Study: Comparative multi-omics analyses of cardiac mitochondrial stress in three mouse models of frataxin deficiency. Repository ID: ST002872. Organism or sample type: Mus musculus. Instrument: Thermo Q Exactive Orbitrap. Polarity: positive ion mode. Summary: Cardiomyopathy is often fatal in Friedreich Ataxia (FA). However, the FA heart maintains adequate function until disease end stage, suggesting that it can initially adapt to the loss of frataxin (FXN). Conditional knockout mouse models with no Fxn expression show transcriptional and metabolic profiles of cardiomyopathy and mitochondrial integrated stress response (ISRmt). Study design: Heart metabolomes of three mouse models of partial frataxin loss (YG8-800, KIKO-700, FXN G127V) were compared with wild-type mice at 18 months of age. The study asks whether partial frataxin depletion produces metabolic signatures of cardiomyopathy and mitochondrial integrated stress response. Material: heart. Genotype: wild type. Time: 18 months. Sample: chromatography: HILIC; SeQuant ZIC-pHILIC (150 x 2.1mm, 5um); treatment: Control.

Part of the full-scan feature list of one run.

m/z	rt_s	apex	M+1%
164.107	385	4.0e4	-
121.072	385	4.0e4	-
165.062	385	2.4e4	-
154.072	385	2.4e4	-
241.061	385	2.4e4	-
210.149	387	1.2e5	-
231.084	387	2.3e4	-
215.103	388	2.6e4	-
294.096	391	2.4e4	-
86.024	391	2.2e4	-
178.086	392	6.6e4	-
183.023	392	2.4e4	-
260.160	394	2.3e4	-
182.081	395	3.1e5	9
112.050	395	1.4e5	-
228.098	395	3.7e4	-
186.995	395	3.1e4	-
286.996	395	2.4e4	-
249.001	395	2.3e4	-
144.927	396	9.2e4	-
168.946	396	5.3e4	-
277.103	396	2.7e4	-
250.080	396	2.3e4	-
148.993	398	4.3e4	-
189.970	398	2.5e4	-
107.967	399	9.2e4	-
329.006	399	6.3e4	19
189.123	399	3.2e4	-
200.128	399	3.1e4	-
202.155	400	1.4e5	8
165.102	400	3.1e4	-
140.071	400	2.7e4	-
200.997	402	2.8e4	-
146.081	403	2.4e4	-
258.170	404	1.5e5	14
169.061	404	1.2e5	-
166.078	404	4.7e4	-
244.111	404	4.1e4	-
268.008	404	2.8e4	-
190.155	404	2.7e4	-
